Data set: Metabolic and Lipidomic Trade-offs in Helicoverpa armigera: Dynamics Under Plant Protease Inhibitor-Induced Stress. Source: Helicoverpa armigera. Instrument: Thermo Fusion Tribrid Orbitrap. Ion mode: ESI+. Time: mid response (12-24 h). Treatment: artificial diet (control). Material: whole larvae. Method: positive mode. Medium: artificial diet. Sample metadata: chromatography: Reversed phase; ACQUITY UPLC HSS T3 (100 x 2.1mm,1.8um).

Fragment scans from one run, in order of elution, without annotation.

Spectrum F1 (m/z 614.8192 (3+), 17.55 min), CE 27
216.9212 100
226.9498 52
173.5017 43
342.8663 28
133.0850 27
352.8943 23
415.2506 19
89.0591 16
410.8535 15
579.5317 9
284.9074 8
177.1109 7
158.9626 7
406.2355 6

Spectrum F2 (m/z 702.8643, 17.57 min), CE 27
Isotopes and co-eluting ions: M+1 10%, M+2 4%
226.9499 100
158.9631 13
362.9239 13
90.9761 6

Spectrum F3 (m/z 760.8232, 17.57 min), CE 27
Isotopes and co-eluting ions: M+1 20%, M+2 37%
184.0721 100
226.9499 35
216.9212 21
352.8948 12
158.9630 6
185.0753 5

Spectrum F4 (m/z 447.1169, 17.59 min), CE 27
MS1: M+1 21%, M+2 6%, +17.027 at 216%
361.0232 100
149.0223 36
91.0569 33
149.0438 25
360.0262 25
167.0542 24
359.0255 20
343.0136 17
148.8448 12
344.9916 10
174.9370 10
106.9500 9
225.0418 9
169.0507 8

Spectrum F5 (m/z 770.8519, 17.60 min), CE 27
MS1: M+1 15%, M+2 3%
226.9499 100
362.9239 18
158.9631 13
294.9366 6
430.9102 6
90.9761 5

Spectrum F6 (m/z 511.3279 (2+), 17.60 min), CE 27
133.0851 100
89.0593 80
177.1109 42
173.5020 35
221.1367 15
199.1239 15
87.0434 12
155.0979 12
102.0668 11
117.0901 6
146.0926 5
455.3127 5
80.0538 5
124.0796 5

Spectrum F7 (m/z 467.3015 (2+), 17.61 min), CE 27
89.0593 100
133.0851 94
177.1109 51
173.5048 29
173.4953 23
199.1245 19
102.0672 19
124.0802 17
221.1380 14
80.0541 12
155.0982 7
364.0220 7
146.0932 6
145.8960 6

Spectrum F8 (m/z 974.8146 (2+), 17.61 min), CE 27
430.9112 100
362.9243 77
226.9502 55
173.4997 37
498.8983 26
294.9372 15
566.8875 10
408.1273 9
1696.4835 8
1663.2310 8
497.1151 7
158.9630 7
1081.2720 7
116.0358 7

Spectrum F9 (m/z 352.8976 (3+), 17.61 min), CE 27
80.9474 100
90.9762 95
158.9630 88
237.1105 78
173.5015 36
216.9210 33
209.1159 21
226.9492 19
293.1738 13
255.1212 13
217.0798 9
297.1682 7
335.2919 6
148.9348 5

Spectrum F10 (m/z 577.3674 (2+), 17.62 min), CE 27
133.0852 100
89.0593 84
177.1111 43
221.1370 24
199.1239 22
173.4963 13
87.0434 11
102.0667 11
124.0799 10
155.0983 9
131.0695 8
80.0539 7
1056.7875 7
818.4033 6

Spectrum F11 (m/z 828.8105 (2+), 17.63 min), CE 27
226.9498 100
352.8949 91
420.8817 78
216.9210 49
173.4971 47
362.9230 40
184.0722 32
430.9111 18
158.9630 15
173.5066 14
488.8697 11
90.9761 10
133.0849 9
294.9369 9

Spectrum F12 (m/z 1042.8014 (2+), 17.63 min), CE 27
430.9109 100
362.9237 68
226.9498 60
498.8993 34
173.4958 28
566.8835 19
173.5053 18
407.8028 10
1835.1543 9
158.9628 8
1425.6505 8
100.4613 8
219.4274 8
537.6259 8

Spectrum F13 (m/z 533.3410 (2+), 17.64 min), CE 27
133.0851 100
89.0593 85
177.1110 48
173.4970 41
199.1238 16
155.0980 15
102.0668 14
87.0435 14
173.5065 12
80.0539 12
221.1368 9
131.0695 6
146.0928 6
405.8077 6

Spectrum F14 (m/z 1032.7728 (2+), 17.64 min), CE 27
420.8821 100
173.4988 76
226.9496 70
352.8953 48
362.9240 46
488.8698 41
430.9119 38
556.8575 36
216.9215 24
408.4688 24
408.5036 23
624.8412 22
123.9281 18
90.9760 17

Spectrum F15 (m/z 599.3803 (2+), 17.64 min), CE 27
133.0851 100
89.0592 83
173.4988 71
177.1109 39
199.1238 23
87.0434 14
124.0795 13
221.1371 11
155.0979 10
102.0668 9
80.0538 8
405.7213 8
599.3842 7
405.6551 7

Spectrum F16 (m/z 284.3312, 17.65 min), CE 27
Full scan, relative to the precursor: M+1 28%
284.3292 100
148.8431 1
80.9472 1
148.8544 1
95.0849 1
148.8319 1
152.9229 1
148.8224 1
170.9258 1
120.9550 1
148.8630 1
100.8851 1

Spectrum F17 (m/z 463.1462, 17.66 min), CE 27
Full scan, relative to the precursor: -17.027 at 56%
360.0262 100
359.0259 35
430.0860 21
342.0159 21
167.0543 12
91.0569 12
149.0439 12
341.0158 6

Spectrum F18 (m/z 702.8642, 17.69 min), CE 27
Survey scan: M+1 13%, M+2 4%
226.9500 100
158.9630 14
362.9239 11
90.9762 7

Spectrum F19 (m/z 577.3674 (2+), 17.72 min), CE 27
133.0852 100
89.0593 87
177.1109 47
173.5019 35
102.0667 21
199.1238 16
87.0433 15
124.0797 12
221.1365 12
155.0980 11
236.9860 9
581.9576 8
407.4728 8
304.9713 7

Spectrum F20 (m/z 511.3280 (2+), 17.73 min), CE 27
89.0593 100
133.0851 85
173.5008 60
177.1111 50
102.0669 22
199.1240 14
124.0796 13
221.1365 13
87.0434 13
155.0979 12
80.0538 8
405.7894 8
405.7611 6
131.0696 6

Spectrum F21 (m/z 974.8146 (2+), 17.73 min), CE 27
430.9107 100
362.9237 76
226.9499 62
173.5003 44
498.8979 22
294.9373 10
566.8853 9
158.9627 9
405.7547 4
1839.5912 4

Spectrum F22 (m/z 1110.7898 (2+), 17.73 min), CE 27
430.9110 100
362.9237 46
226.9498 39
498.8971 32
173.4998 27
566.8859 22
634.8696 12
409.2361 9
158.9629 9
1158.5649 8
429.0386 8
409.2625 7
347.0679 7
453.7867 7

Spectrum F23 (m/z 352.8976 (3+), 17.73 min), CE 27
90.9762 100
80.9474 97
158.9631 86
237.1105 64
173.5011 57
216.9215 36
226.9499 16
293.1730 15
209.1159 14
293.2095 11
255.1217 8
147.0793 8
217.0797 7
148.9346 6

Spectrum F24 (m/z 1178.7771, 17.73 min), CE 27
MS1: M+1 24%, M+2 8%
430.9103 100
226.9498 81
362.9242 75
158.9628 19
498.8997 19
408.1185 16
90.9760 14
996.3848 13
408.0901 12
532.8760 12
202.1555 12
166.1617 12
83.9682 9

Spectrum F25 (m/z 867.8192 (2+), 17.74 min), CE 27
173.5013 100
226.9500 89
362.9238 21
420.8824 17
158.9630 16
90.9762 16
430.9108 12
609.6326 11
294.9378 11
556.8591 11
216.9214 11
666.2800 10
289.5774 10
160.2694 10

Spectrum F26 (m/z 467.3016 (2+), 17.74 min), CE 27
133.0851 100
89.0592 80
177.1110 27
102.0669 21
124.0798 17
173.4993 16
199.1238 15
221.1368 14
148.8441 14
87.0434 12
148.8539 9
148.8649 8
80.0539 7
148.8336 7

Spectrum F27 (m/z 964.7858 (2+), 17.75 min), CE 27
420.8817 100
173.5015 76
226.9501 75
352.8949 71
488.8694 37
430.9117 32
362.9246 25
216.9211 23
556.8552 14
158.9628 14
406.6963 10
406.7600 10
624.8446 10
1088.8368 9

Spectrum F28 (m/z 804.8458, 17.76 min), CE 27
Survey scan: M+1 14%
226.9500 100
621.4819 68
146.9809 35
158.9629 32
184.0719 28
90.9762 26
362.9240 22
599.5006 20
430.9110 17
745.4733 14
86.0959 7
729.9050 7
294.9373 7
498.8993 6

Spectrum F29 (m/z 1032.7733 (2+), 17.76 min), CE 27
420.8823 100
352.8951 47
226.9499 46
488.8699 44
430.9117 41
556.8564 34
362.9242 34
173.5044 27
173.4954 20
158.9627 17
343.4973 13
1862.5289 13
1093.1500 12
1557.7158 12

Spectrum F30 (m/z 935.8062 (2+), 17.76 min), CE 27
226.9497 100
173.4967 90
173.5062 38
158.9630 36
430.9114 34
362.9237 22
935.7973 17
406.7414 16
756.4394 15
90.9760 14
1232.5464 14
406.7083 14
1780.2076 14
94.0202 13

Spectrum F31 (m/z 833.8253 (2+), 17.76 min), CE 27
226.9499 100
173.4990 57
158.9628 38
362.9243 28
90.9761 28
430.9115 22
420.8837 21
352.8941 16
216.9215 13
1201.3282 11
219.6932 11
152.2254 10
230.3025 10
406.9057 10

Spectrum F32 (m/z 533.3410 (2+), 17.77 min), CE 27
133.0852 100
89.0593 89
173.5018 50
177.1111 48
221.1371 23
155.0980 12
102.0668 11
87.0434 10
124.0797 10
199.1242 9
396.8177 9
131.0693 8
668.4614 7
208.4619 7

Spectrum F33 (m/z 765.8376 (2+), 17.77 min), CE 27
226.9498 100
173.4968 74
158.9634 38
420.8832 38
362.9256 35
173.5064 29
90.9763 22
430.9126 18
406.1909 13
352.8962 12
406.2188 12
1097.4194 11
406.1292 11
476.9423 11

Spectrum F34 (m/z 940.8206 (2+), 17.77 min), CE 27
226.9500 100
430.9107 54
362.9250 38
158.9634 35
90.9764 32
173.5032 27
148.8413 22
804.5506 21
148.8510 17
566.8834 16
270.9178 15
148.8296 15
360.4521 14
1610.2297 14

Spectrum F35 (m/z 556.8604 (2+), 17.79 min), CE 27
226.9498 100
216.9212 86
173.5002 18
158.9632 14
352.8948 12
133.0850 7
90.9759 5
80.9473 5
89.0590 5

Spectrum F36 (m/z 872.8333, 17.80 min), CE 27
184.0720 100
575.4995 41
226.9499 24
599.4996 19
158.9630 9
362.9242 8
430.9109 8
90.9761 6
86.0959 4

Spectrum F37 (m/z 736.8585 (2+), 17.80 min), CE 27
226.9498 100
362.9238 46
430.9106 38
158.9631 25
90.9762 20
173.4984 14
498.8982 10
566.8865 8
294.9377 7
409.6164 5
144.5840 5
502.2397 5
1139.5302 5
573.1629 5

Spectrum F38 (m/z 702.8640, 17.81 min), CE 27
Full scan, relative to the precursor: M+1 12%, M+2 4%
226.9498 100
158.9630 14
362.9237 12
90.9762 7

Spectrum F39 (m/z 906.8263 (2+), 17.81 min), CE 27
226.9498 100
362.9236 95
430.9105 90
173.5007 19
498.8975 19
294.9365 15
158.9629 10
566.8834 7
90.9762 7

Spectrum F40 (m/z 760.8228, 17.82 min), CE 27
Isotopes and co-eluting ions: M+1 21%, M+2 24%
184.0721 100
226.9498 22
216.9211 13
352.8947 8
185.0756 4

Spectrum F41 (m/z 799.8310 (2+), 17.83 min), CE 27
226.9498 100
158.9629 40
173.4978 40
184.0720 30
90.9760 28
430.9108 18
352.8952 18
362.9221 16
216.9213 15
420.8829 12
556.8521 12
408.4025 11
333.2705 9
173.4411 9

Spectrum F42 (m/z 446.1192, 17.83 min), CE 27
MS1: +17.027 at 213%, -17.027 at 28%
360.0260 100
359.0257 30
91.0569 26
342.0159 19
149.0439 16
167.0546 16
325.9839 9
89.0591 7
225.0411 7
343.9953 7
133.0847 7
341.0148 5
150.0432 5

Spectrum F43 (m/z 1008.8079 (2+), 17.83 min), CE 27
226.9499 100
173.5046 64
173.4951 50
158.9628 41
430.9113 26
362.9239 18
90.9760 17
405.9254 15
988.5544 11
405.9572 11
127.6875 10
613.2540 10
1175.3417 10
124.4045 10

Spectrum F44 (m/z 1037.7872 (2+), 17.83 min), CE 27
226.9499 100
362.9239 60
148.8487 53
148.8381 50
158.9630 48
173.4967 45
148.8274 29
560.5175 29
389.0715 28
619.5021 28
1386.1245 26
143.7559 24
118.4225 23
139.4834 22

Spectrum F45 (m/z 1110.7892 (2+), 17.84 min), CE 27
430.9109 100
362.9242 48
226.9499 48
173.5000 46
498.8982 28
566.8864 22
634.8727 11
158.9630 9
90.9762 7
406.1638 6
702.8596 6
1328.7883 5
282.1542 4
133.6304 4

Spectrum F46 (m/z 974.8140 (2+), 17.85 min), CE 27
430.9108 100
226.9499 82
362.9236 81
498.8981 25
158.9632 12
294.9365 12
566.8862 12
90.9761 8
173.5023 5
634.8711 5

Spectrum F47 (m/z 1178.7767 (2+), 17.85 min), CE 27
430.9109 100
226.9498 48
362.9238 47
173.5036 40
566.8843 38
498.8975 35
158.9631 18
634.8709 18
173.4940 14
702.8546 10
406.8976 10
302.8550 7
406.8279 7
1625.1791 7

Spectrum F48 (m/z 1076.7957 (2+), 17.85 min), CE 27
226.9500 100
173.5047 71
173.4951 53
158.9630 47
362.9247 27
430.9113 25
406.6542 20
90.9761 14
630.5485 13
406.7075 13
178.2615 13
106.9959 12
89.6860 12
139.4062 12

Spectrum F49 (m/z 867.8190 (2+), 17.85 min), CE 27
226.9498 100
173.5048 53
173.4951 47
158.9629 39
362.9229 28
90.9762 22
430.9112 18
420.8834 14
406.1575 13
1696.5217 12
80.2713 11
881.1821 11
604.4609 11
406.1869 10

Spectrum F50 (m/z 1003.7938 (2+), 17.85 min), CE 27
226.9500 100
173.5033 66
362.9245 28
158.9630 28
430.9110 28
90.9761 25
408.2581 21
702.4275 18
140.2276 18
408.2862 17
118.9760 16
855.6386 15
498.8976 15
81.8961 14

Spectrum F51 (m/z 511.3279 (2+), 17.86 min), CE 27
133.0851 100
89.0593 93
173.5018 78
177.1110 47
102.0669 17
155.0979 16
80.0539 15
124.0797 15
221.1364 14
87.0434 11
406.0970 11
199.1240 10
131.0694 9
406.0206 8

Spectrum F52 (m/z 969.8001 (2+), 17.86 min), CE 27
226.9497 100
173.5049 76
173.4954 70
158.9629 41
430.9101 23
90.9760 23
554.0179 21
327.6501 18
420.8802 18
134.3091 18
76.3643 17
409.1994 17
236.6609 16
133.3686 16

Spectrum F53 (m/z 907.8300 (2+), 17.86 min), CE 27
226.9498 100
362.9245 48
430.9111 35
173.5005 24
431.9142 23
363.9276 21
148.8410 17
227.9529 16
625.5143 16
158.9629 15
566.8851 9
294.9363 8
148.8622 8
148.8297 8

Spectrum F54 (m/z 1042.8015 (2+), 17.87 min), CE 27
430.9108 100
226.9499 72
362.9238 68
498.8979 38
173.5020 34
566.8853 20
158.9628 11
294.9370 8
634.8710 7
90.9762 6
362.8996 5

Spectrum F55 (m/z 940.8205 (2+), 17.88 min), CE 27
226.9499 100
430.9121 34
158.9634 33
362.9247 29
173.4983 18
90.9760 15
498.8969 9
804.5443 8
702.8561 7
566.8854 7
410.0423 7
1262.1733 6
672.5336 6
1153.9713 6

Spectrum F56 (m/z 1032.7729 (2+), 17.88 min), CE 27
173.4986 100
420.8828 68
226.9499 38
556.8566 29
488.8685 29
352.8953 25
362.9250 25
430.9124 19
624.8441 18
406.5345 14
406.5042 12
406.4689 11
158.9632 11
1839.8877 11

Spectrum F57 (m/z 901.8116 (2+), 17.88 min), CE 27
173.4987 100
226.9498 79
602.5187 55
604.5353 50
158.9637 29
184.0729 27
420.8843 27
603.5317 26
601.5192 22
90.9762 20
430.9149 19
362.9241 14
1661.9026 13
1733.0319 12

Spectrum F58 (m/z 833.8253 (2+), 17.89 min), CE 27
226.9498 100
173.4971 63
158.9630 34
362.9231 19
430.9108 18
420.8827 17
352.8934 17
173.5062 15
90.9761 13
216.9216 10
406.7550 10
388.6906 10
682.3395 10
406.7282 10

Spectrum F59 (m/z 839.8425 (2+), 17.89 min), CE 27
226.9498 100
362.9244 50
430.9107 39
431.9138 34
173.5044 33
363.9270 28
173.4947 24
158.9630 22
227.9535 19
90.9760 15
294.9369 15
499.9009 10
1151.7271 7
769.4316 6

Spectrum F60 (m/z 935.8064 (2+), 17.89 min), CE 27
173.4997 100
226.9499 75
158.9628 26
90.9761 22
362.9240 16
1127.1439 13
407.1118 13
1405.8705 12
498.8982 11
1405.6355 11
1372.0538 11
89.9982 10
841.7756 10
222.1816 10

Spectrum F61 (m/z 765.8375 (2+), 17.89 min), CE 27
226.9498 100
173.4958 55
158.9629 47
173.5053 42
90.9763 40
420.8827 36
352.8962 30
430.9130 25
362.9255 23
406.9789 15
406.9154 13
406.8817 13
406.9509 12
202.5123 12

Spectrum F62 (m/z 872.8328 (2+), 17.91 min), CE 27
184.0722 100
226.9500 54
575.5005 26
430.9108 23
158.9629 19
362.9241 18
90.9762 12
599.4982 11
173.4971 10
804.5488 7
498.8979 5
133.0853 5
566.8884 4
621.4848 4

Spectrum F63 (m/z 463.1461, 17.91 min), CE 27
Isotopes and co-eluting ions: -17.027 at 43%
360.0265 100
359.0261 34
430.0864 20
342.0160 18
91.0569 13
167.0544 10
149.0440 10
341.0157 6

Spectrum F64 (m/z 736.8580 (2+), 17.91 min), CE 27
226.9500 100
362.9243 45
158.9631 36
430.9111 34
90.9762 24
173.5048 14
173.4953 12
498.9001 9
464.8060 8
294.9372 7
566.8860 7

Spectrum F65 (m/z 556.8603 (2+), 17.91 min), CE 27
226.9500 100
216.9213 92
173.4986 24
158.9631 19
352.8952 14
133.0851 12
90.9762 9
89.0592 7
80.9474 6
177.1110 5

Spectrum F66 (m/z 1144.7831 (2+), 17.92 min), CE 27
226.9500 100
158.9629 36
148.8414 32
430.9115 31
173.4973 30
148.8312 25
362.9236 22
148.8515 20
90.9761 17
613.3291 16
148.8817 16
566.8828 16
102.6808 15
181.1437 15

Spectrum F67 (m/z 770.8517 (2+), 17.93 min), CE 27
226.9499 100
362.9238 51
430.9108 28
158.9630 10
294.9369 10
90.9763 5

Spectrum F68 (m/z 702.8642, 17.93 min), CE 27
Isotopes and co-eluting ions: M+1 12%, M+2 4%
226.9499 100
158.9631 16
362.9238 13
90.9762 7

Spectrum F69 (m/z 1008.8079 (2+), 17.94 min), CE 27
226.9499 100
173.5017 50
158.9632 38
362.9232 29
430.9103 21
90.9761 13
566.8871 11
1844.7241 8
407.0720 8
498.8988 8
407.0382 8
724.5430 6
406.9999 6
670.3935 6

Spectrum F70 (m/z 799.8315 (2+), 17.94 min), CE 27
226.9500 100
173.5014 73
184.0720 43
362.9241 34
158.9628 33
90.9759 29
420.8836 21
430.9125 19
352.8954 13
407.1378 12
429.7386 11
1124.5563 11
737.7789 10
1198.3624 10

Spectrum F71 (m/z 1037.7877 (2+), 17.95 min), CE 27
173.4978 100
226.9499 59
158.9629 22
173.5070 17
406.0337 12
352.3872 11
200.8379 10
425.9120 9
1031.3538 9
134.8789 9
222.6266 9
245.2865 9
194.6297 9
417.3351 9

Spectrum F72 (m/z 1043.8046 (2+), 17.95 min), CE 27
226.9498 100
173.4967 68
430.9099 67
362.9245 48
158.9630 34
431.9141 32
173.5058 28
363.9271 24
407.2908 20
407.2555 19
1877.3479 15
136.1559 15
1696.4769 14
299.5560 14

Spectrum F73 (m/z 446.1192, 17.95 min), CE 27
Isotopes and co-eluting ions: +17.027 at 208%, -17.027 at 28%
360.0263 100
359.0262 37
91.0569 34
342.0154 21
167.0544 19
149.0438 17
341.0155 9
148.8474 8
325.9843 8
150.0435 8
89.0592 7
133.0851 6
148.8372 6
168.0540 6

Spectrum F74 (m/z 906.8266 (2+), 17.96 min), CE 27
226.9500 100
362.9238 88
430.9109 88
173.4999 19
498.8982 14
294.9370 11
158.9633 10
90.9762 8
566.8857 6

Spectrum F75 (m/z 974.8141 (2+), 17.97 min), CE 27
430.9108 100
362.9238 87
226.9500 78
498.8974 20
566.8852 11
158.9632 10
90.9761 9
173.5021 8
294.9368 8
634.8723 7

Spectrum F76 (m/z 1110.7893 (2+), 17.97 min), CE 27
430.9107 100
362.9237 53
226.9500 47
498.8967 34
566.8847 26
158.9628 14
634.8737 9
173.5001 8
294.9374 8
90.9762 7
702.8572 6
605.6079 4

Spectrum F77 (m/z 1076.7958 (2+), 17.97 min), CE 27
173.4986 100
226.9498 93
158.9632 33
362.9236 21
430.9126 19
634.8762 11
405.7470 11
405.8112 11
845.0532 10
405.7126 10
1989.3197 9
872.8303 9
1292.4410 9
498.8986 8

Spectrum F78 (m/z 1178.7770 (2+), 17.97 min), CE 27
430.9107 100
226.9500 54
362.9242 54
498.8976 43
566.8854 32
173.4957 28
173.5053 26
158.9630 22
634.8718 15
702.8583 11
90.9760 9
1621.4489 7
675.9526 7
407.1128 7

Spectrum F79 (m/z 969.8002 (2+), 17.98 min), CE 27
173.4979 100
226.9504 52
158.9633 24
173.5071 23
90.9764 18
406.6213 16
1405.0157 15
406.7161 14
406.6871 14
406.5719 13
362.9241 13
1034.4609 13
162.9948 12
370.7392 11

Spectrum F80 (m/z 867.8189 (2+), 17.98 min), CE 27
226.9496 100
173.4964 81
173.5061 39
158.9630 37
362.9235 25
90.9762 20
406.5140 18
420.8830 16
430.9097 15
1663.9958 15
352.8958 14
1347.7119 13
647.2953 13
339.5865 12

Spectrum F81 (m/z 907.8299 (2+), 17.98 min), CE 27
226.9498 100
430.9106 63
362.9241 55
173.4964 47
431.9146 32
363.9268 23
173.5060 22
158.9626 18
90.9761 14
227.9530 13
336.3063 9
406.9717 9
887.3944 9
281.8322 9

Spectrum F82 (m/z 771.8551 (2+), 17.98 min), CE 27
226.9500 100
362.9235 43
173.5030 38
227.9534 33
363.9272 26
430.9113 24
158.9633 23
431.9152 16
184.0721 15
90.9762 14
294.9370 11
173.4939 8
89.0593 6
804.9780 5

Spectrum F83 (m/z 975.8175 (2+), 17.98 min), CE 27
226.9500 100
362.9234 73
430.9104 66
158.9629 28
431.9143 27
173.5031 26
148.8438 25
90.9761 23
363.9272 16
227.9534 16
148.8536 16
148.8314 14
294.9375 13
498.8962 12

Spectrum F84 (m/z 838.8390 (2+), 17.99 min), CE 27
226.9499 100
362.9238 78
430.9107 75
294.9369 15
158.9631 12
498.8975 11
90.9762 7
566.8841 5
173.4962 4

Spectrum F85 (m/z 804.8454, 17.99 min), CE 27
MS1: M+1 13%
226.9501 100
621.4806 38
158.9632 37
362.9243 33
430.9109 26
146.9810 23
90.9762 17
745.4724 11
184.0718 9
599.4998 7
464.8060 6
294.9371 6
498.9015 5
86.0958 5

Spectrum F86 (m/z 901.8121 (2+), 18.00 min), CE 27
173.5006 100
226.9498 57
602.5195 47
604.5377 31
362.9247 21
158.9635 18
184.0722 16
601.5170 15
420.8840 15
621.4829 14
603.5299 14
800.4984 11
158.5107 10
430.9111 10

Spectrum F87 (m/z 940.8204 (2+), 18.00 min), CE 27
226.9500 100
173.4994 73
362.9240 37
430.9110 30
158.9632 25
90.9764 22
566.8859 11
940.8344 8
498.9001 8
464.8083 7
80.0880 6
924.4062 6
405.9873 6
80.9344 6

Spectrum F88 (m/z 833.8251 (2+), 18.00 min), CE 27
173.4992 100
226.9500 73
90.9760 24
158.9631 23
352.8960 17
406.1151 15
362.9219 13
1657.7455 11
1530.6199 11
406.1454 11
430.9073 10
127.3856 10
205.9824 10
1475.7517 10

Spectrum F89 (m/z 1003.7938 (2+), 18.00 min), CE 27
226.9501 100
173.4996 78
158.9634 41
410.2122 25
430.9146 25
1260.5219 24
118.0815 23
272.7017 23
1237.2699 22
344.0649 22
190.3532 22
117.4745 22
90.9764 21
112.7100 19

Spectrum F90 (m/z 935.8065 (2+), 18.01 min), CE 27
226.9500 100
173.5047 88
173.4950 64
158.9629 61
362.9236 39
406.9632 22
407.0182 22
564.5635 19
1403.0928 18
329.7088 18
220.9852 18
952.4160 18
90.9761 18
762.8396 18

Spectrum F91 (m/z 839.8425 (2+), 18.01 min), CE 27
226.9499 100
362.9240 44
430.9112 43
431.9146 31
173.5047 31
173.4951 23
363.9274 22
158.9637 19
227.9539 14
90.9764 12
294.9375 9
498.9015 7
99.0220 5
541.6382 5

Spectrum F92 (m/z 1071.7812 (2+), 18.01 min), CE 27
173.4969 100
226.9502 50
173.5063 35
158.9630 20
362.9230 17
90.9761 15
185.7308 14
283.3175 12
239.5637 12
430.9129 12
795.6858 11
365.6198 11
169.2899 11
402.6904 11
